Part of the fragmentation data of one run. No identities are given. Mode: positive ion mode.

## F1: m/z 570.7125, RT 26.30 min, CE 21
strong (>30%): 203.0851
medium (5-30%): 570.7112 240.7957 141.9304 128.0705 143.9464

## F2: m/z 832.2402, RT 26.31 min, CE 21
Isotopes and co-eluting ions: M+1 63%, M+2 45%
strong (>30%): 832.2393 355.0696
medium (5-30%): 299.0620 429.0888 221.0846 281.0515 239.0951 415.0361 285.0107
weak (<5%): 359.0287 431.5216 225.0437 482.0310

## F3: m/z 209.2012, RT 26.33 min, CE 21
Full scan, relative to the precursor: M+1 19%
strong (>30%): 209.2011
weak (<5%): 117.9125

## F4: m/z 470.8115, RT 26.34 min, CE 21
strong (>30%): 203.0851
medium (5-30%): 86.1009 345.8289 318.2482

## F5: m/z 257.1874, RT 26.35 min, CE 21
strong (>30%): 257.1879
medium (5-30%): 218.8762
weak (<5%): 60.9305 195.0105 70.9816

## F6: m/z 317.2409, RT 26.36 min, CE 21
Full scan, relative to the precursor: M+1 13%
strong (>30%): 203.0858 102.1276
medium (5-30%): 282.5371 84.5482 137.5010 59.5538 72.4324 137.5436 103.3400 85.5401 83.1906

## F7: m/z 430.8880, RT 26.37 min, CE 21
strong (>30%): 202.0777 158.9642 430.8891
medium (5-30%): 98.9842 203.0833 320.9185 208.9532 346.9352 188.9630 136.8604

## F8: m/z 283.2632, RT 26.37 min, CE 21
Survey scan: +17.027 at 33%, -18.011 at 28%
strong (>30%): 283.2628
medium (5-30%): 203.0854 152.9799 56.0680 77.9893 124.9469 134.1160

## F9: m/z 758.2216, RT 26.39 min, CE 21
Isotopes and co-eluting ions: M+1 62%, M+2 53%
strong (>30%): 758.2216 299.0617
medium (5-30%): 359.0283 202.0777 355.0700 429.0885 415.0374 503.1079 239.0954 281.0515 221.0847 184.0735 149.0447 167.0549
weak (<5%): 203.0837 344.9759 341.0171 475.0052

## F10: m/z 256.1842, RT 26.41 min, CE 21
strong (>30%): 256.1842
medium (5-30%): 194.0094
weak (<5%): 88.0758 125.1071

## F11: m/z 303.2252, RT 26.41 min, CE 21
strong (>30%): 102.1275
medium (5-30%): 99.8664 103.1433 74.8868

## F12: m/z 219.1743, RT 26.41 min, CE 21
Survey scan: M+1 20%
strong (>30%): 219.1744
weak (<5%): 177.0915 90.8810 109.0324 161.8332

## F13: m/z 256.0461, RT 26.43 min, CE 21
strong (>30%): 256.0459 194.0092

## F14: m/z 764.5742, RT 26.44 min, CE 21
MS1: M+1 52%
strong (>30%): 102.1279 764.5712 329.3442 738.0948 447.0942

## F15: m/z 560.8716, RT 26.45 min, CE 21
strong (>30%): 158.9642 560.8722 175.9336 356.0192 298.0495 264.8418 156.1641 87.9539 166.1715 302.1635

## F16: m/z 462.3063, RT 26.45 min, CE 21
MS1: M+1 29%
strong (>30%): 60.0809 202.1585 276.9144 302.0093 142.0266

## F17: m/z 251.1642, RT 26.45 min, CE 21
strong (>30%): 251.1636
medium (5-30%): 98.9842 223.0755 106.9157 169.0443 75.8847 66.9123 56.0231

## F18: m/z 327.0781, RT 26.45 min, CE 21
strong (>30%): 327.0777
medium (5-30%): 203.0636 110.9783 244.1109 74.0145 63.9352 323.3117 96.9628 127.9038 84.0879

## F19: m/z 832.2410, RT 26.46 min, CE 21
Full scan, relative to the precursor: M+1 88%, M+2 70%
strong (>30%): 832.2397 355.0701 203.0851
medium (5-30%): 299.0615 429.0884 221.0843 239.0953 415.0370 359.0284 285.0092 400.9846 341.0172 281.0522 793.9700 574.4106
weak (<5%): 284.1117 187.8968 166.8656

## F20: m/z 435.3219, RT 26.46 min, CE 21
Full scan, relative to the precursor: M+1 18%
strong (>30%): 98.9840 370.2984 69.9458 210.9507 188.0942 78.0278

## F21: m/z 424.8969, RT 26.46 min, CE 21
strong (>30%): 158.9640 424.8966
medium (5-30%): 365.1931 239.1490 133.0865 288.9226 90.9769 129.1033 339.0652 359.9827 53.9852 52.0648

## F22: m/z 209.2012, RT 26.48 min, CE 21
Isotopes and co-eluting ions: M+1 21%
strong (>30%): 209.2011
weak (<5%): 203.0850 149.0229 58.0880

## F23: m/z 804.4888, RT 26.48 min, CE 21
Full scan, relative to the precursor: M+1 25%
strong (>30%): 804.4858
medium (5-30%): 133.0858 359.0741 105.0702 283.1357 93.0662 758.6552 158.9640 645.0000 701.8425

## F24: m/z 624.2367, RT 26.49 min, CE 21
strong (>30%): 203.0852
medium (5-30%): 190.9345 164.1288 119.1133 167.1406 373.6716 226.9320 496.7046 84.0783

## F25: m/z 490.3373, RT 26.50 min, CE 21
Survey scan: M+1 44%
strong (>30%): 88.1122 231.8844 83.0874
medium (5-30%): 309.3101 130.9801 222.0201 73.9746 109.0972

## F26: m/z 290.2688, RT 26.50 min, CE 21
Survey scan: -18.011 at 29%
strong (>30%): 290.2688
medium (5-30%): 51.4219 112.1355 89.6133 194.3450 51.0049 134.4589 61.7043 53.6368 282.3881
weak (<5%): 84.3761

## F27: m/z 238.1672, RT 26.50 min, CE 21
strong (>30%): 238.1670
medium (5-30%): 131.0854 132.0888 158.9198 79.8717 87.0653 166.1007 91.1254 102.9037 79.0305

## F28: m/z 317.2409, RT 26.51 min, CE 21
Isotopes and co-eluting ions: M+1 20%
strong (>30%): 102.1278 299.1619
medium (5-30%): 265.8691 304.3011 295.3422

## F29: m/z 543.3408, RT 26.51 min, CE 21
strong (>30%): 543.3395
medium (5-30%): 534.8273 534.8928 419.9973 213.7668

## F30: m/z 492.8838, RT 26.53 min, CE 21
strong (>30%): 102.1277
medium (5-30%): 158.9640
weak (<5%): 85.1012 103.1312 492.8833

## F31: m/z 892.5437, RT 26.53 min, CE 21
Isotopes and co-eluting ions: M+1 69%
strong (>30%): 892.5397
medium (5-30%): 133.0859 225.1274 105.0698 665.2897 230.2390 315.9724 639.1364 98.0478 299.9460 158.0880 150.1569

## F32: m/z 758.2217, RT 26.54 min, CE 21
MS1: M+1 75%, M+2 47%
strong (>30%): 758.2217
medium (5-30%): 299.0617 359.0280 415.0370 503.1057 429.0880 355.0699 281.0516 239.0950 149.0451 341.0179 225.0429
weak (<5%): 167.0555 221.0845 285.0092 475.0038 359.0030 410.9822

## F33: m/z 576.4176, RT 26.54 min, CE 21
strong (>30%): 102.1276 576.4166
medium (5-30%): 158.9642 392.6688 180.1255 491.4045 566.9418 182.1606 349.0752 63.9454 84.0953

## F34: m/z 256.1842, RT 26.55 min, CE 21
strong (>30%): 256.1841
medium (5-30%): 194.0092

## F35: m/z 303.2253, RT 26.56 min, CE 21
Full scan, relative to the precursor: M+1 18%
strong (>30%): 102.1275
medium (5-30%): 237.1341 219.1235 153.0463 292.9068 151.0914

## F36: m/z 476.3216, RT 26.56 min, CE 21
strong (>30%): 74.0965 158.9640 429.2247 466.3197 305.8973 210.9618

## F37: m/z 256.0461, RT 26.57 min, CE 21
strong (>30%): 256.0458 194.0092

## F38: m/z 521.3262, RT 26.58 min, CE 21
strong (>30%): 521.3281
medium (5-30%): 412.2484 330.1982 512.8141 133.0854 514.8122 430.9331

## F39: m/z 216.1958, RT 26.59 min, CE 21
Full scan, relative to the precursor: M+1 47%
strong (>30%): 198.1852 184.1698 216.1954
medium (5-30%): 173.0808 155.0704 81.0363

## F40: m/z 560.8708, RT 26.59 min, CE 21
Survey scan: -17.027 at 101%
strong (>30%): 158.9644 560.8754 255.7638 69.0022 371.3308 87.0855
medium (5-30%): 173.1770

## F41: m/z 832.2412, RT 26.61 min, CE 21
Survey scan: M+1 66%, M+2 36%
strong (>30%): 832.2371 355.0699
medium (5-30%): 299.0624 221.0843 415.0361 359.0284 281.0503 149.0445
weak (<5%): 428.2138 447.8144 251.9724 296.7533 116.8558 169.0888

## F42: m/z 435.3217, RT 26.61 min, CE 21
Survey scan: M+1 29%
strong (>30%): 98.9844 412.8129 84.0519 60.8929 305.7168

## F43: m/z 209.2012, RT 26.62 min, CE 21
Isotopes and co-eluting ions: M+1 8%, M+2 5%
strong (>30%): 209.2011
weak (<5%): 149.0233 109.1010 167.0342

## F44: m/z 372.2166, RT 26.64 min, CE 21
strong (>30%): 356.0713 60.0808 73.0469 148.8393 199.0344 231.0108 207.0989

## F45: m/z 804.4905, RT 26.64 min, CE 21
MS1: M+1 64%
strong (>30%): 804.4886
medium (5-30%): 89.0598 105.0702 133.0862 225.1276 787.4574 414.2717 413.2675 370.3612 514.3845 754.3939
weak (<5%): 238.0236 177.1131 160.8536

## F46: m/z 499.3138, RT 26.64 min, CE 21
strong (>30%): 105.0699 203.0853 499.3140 490.8000
medium (5-30%): 362.8653 421.6632 235.2889 106.1305 112.1160 149.8437 398.4622

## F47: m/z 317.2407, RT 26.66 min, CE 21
strong (>30%): 102.1278
medium (5-30%): 104.8600

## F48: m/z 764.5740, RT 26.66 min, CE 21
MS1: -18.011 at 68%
strong (>30%): 102.1276 764.5739
medium (5-30%): 143.8400 237.8539 129.9157 262.0584 660.1295

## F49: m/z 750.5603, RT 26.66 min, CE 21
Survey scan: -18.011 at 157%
strong (>30%): 88.1122 750.5579
medium (5-30%): 730.8940 92.1185

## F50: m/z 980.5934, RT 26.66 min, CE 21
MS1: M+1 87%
strong (>30%): 980.5929
medium (5-30%): 133.0862 105.0701 225.1274 373.2167 400.0612 506.7769 518.3552 709.1995

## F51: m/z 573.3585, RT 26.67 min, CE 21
strong (>30%): 573.3568
medium (5-30%): 133.0858 553.4474 470.4013 135.9518 559.7737 239.0033 224.9200 236.8945

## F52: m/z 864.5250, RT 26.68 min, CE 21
strong (>30%): 864.5262
medium (5-30%): 105.0699 133.0857 329.1913 202.0898 625.0414 653.4778 208.1475 603.1182 121.0590 96.9742 298.2699 549.0134 257.9208 124.1010 178.8653 501.4446 283.3477

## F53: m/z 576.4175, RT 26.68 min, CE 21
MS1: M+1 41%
strong (>30%): 102.1277
medium (5-30%): 576.4164 203.0852

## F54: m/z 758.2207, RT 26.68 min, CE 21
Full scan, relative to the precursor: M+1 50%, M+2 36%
strong (>30%): 758.2214
medium (5-30%): 299.0616 429.0884 281.0513 415.0363 359.0282 503.1064 355.0699 341.0183 149.0449
weak (<5%): 184.0731 221.0841 239.0951 225.0431 167.0557 741.1948 560.8383 102.1279

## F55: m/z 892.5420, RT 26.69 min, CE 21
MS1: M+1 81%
strong (>30%): 892.5421
medium (5-30%): 133.0859 861.7407 315.0062 208.9634 277.1376 138.1071 103.9616

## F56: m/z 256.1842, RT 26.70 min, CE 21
strong (>30%): 256.1843
medium (5-30%): 194.0093
weak (<5%): 88.0757

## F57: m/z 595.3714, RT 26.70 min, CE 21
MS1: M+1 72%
strong (>30%): 595.3729
medium (5-30%): 147.4524 552.5515 183.9654

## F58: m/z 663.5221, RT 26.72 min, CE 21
strong (>30%): 551.3274 495.2652 607.3923 102.1276
medium (5-30%): 302.1099 635.7648 608.3903 517.5861 82.9979 98.0247 599.3373

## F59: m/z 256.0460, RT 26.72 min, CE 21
strong (>30%): 256.0459 194.0093

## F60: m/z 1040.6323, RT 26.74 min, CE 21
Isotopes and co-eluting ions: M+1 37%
strong (>30%): 1040.6298
medium (5-30%): 133.0859 823.8353 778.2598 518.8961

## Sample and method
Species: Homo sapiens; human cytomegalovirus
Mass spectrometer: Thermo Orbitrap Exploris 240
Sample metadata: material: cultured primary fibroblast cells; treatment: HCMV infection with vehicle (water); method: positive mode, reversed phase C18; strain: primary human foreskin fibroblasts (HFF); time: 72 hours post infection; sample source: Primary human fibroblast cells (HFF)
Study: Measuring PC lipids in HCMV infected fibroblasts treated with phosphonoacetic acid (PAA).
